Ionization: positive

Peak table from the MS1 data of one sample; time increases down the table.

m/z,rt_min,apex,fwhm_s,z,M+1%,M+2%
271.190,6.26,2.5e1,4,-,-,-
473.227,6.28,2.7e1,5,-,-,-
509.139,6.29,5.0e1,3,-,-,-
527.149,6.30,2.7e1,3,-,-,-
161.133,6.33,5.2e1,4,-,-,-
394.239,6.33,2.8e1,3,-,-,-
970.392,6.33,2.3e1,4,-,-,-
197.153,6.33,3.4e1,4,-,-,-
215.166,6.33,2.5e1,4,-,-,-
683.357,6.33,2.3e1,5,-,-,-
257.225,6.33,2.1e1,5,-,-,-
669.177,6.34,6.4e1,4,-,-,-
481.308,6.34,5.3e1,4,-,-,-
301.246,6.34,4.4e1,3,-,-,-
515.113,6.35,4.1e1,4,-,-,-
457.108,6.35,3.9e1,4,-,-,-
475.118,6.35,2.3e1,4,-,-,-
478.148,6.38,7.5e1,4,-,-,-
442.262,6.38,5.7e1,4,-,-,-
113.962,6.38,5.1e1,6,1,13,-
255.208,6.42,3.1e1,5,-,-,-
111.983,6.45,2.2e1,6,-,-,-
419.096,6.48,8.3e1,4,-,-,-
141.956,6.48,3.4e1,7,-,-,-
730.209,6.48,2.8e1,2,-,-,-
729.195,6.49,6.3e1,4,-,-,-
166.085,6.49,3.2e1,3,-,-,-
405.115,6.49,4.9e1,4,-,-,-
186.955,6.50,3.9e1,6,-,-,-
113.964,6.53,5.8e1,16,-,-,-
112.015,6.54,3.0e1,23,-,-,-
115.962,6.55,2.1e1,8,-,-,-
112.012,6.56,2.4e1,4,-,-,-
699.187,6.57,4.4e1,4,-,-,-
186.955,6.57,3.4e1,10,-,-,-
800.286,6.63,3.0e1,5,-,-,-
531.286,6.63,2.1e1,3,-,-,-
769.356,6.64,3.4e1,4,1,29,-
567.317,6.64,3.1e1,4,-,-,-
141.960,6.65,4.6e1,21,-,-,-
301.247,6.66,2.1e1,4,-,-,-
130.966,6.71,6.1e1,52,-,-,-
111.017,6.72,6.7e1,74,-,-,-
186.955,6.77,3.8e1,7,-,-,-
285.169,6.81,7.1e1,6,-,-,-
111.984,6.83,2.2e1,11,-,-,-
415.153,6.95,8.5e1,6,-,-,-
115.964,6.97,2.0e1,19,-,-,-
271.054,6.98,3.0e1,3,-,-,-
599.299,7.01,4.9e1,5,1,31,-
186.955,7.01,4.1e1,9,-,-,-
110.016,7.01,2.0e1,11,-,-,-
616.286,7.02,2.8e1,4,-,-,-
519.125,7.02,2.6e1,4,-,-,-
557.158,7.03,7.2e1,5,-,-,-
1461.589,7.03,2.6e1,5,-,-,-
186.959,7.07,3.9e1,4,-,-,-
330.068,7.07,3.4e1,5,-,-,-
141.959,7.09,4.2e1,16,-,-,-
715.070,7.09,2.4e1,2,-,-,-
128.951,7.09,5.3e1,76,-,-,-
550.129,7.09,2.6e1,3,-,-,-
549.133,7.10,6.5e1,3,-,-,-
712.203,7.12,4.4e1,3,-,-,-
141.956,7.12,3.0e1,8,-,-,-
909.288,7.14,3.1e1,3,-,-,-
133.102,7.15,5.9e1,6,-,-,-
307.085,7.15,6.1e1,5,-,-,-
594.280,7.16,5.0e1,5,-,-,-
707.373,7.16,2.8e1,6,-,-,-
701.399,7.16,2.2e1,5,-,-,-
706.374,7.17,3.6e1,4,-,-,-
1093.482,7.17,3.4e1,4,-,-,-
159.116,7.18,9.2e1,5,1,13,-
177.127,7.18,9.1e1,6,-,-,-
695.396,7.18,8.9e1,5,1,31,-
235.170,7.18,8.6e1,5,-,-,-
133.099,7.18,5.9e1,6,-,-,-
717.363,7.18,5.7e1,4,-,-,-
692.353,7.18,5.6e1,5,1,64,-
167.142,7.18,5.3e1,6,-,-,-
135.115,7.18,5.0e1,6,-,-,-
469.323,7.18,4.7e1,3,-,-,-
1094.503,7.18,3.6e1,4,-,-,-
1038.602,7.18,3.5e1,2,-,-,-
171.106,7.18,3.4e1,6,-,-,-
236.168,7.18,2.9e1,3,-,-,-
424.151,7.18,2.7e1,6,-,-,-
721.362,7.18,2.5e1,5,-,-,-
720.368,7.18,2.0e1,4,-,-,-
367.180,7.19,7.2e1,4,-,-,-
346.254,7.19,6.5e1,5,-,-,-
1092.502,7.19,5.8e1,5,-,-,-
360.272,7.19,5.7e1,7,-,-,-
267.065,7.19,4.6e1,4,-,-,-
265.214,7.19,4.2e1,5,-,-,-
239.175,7.19,3.7e1,4,-,-,-
1039.585,7.19,3.2e1,5,1,56,-
107.083,7.19,2.1e1,5,-,-,-
374.289,7.20,6.0e1,3,-,-,-
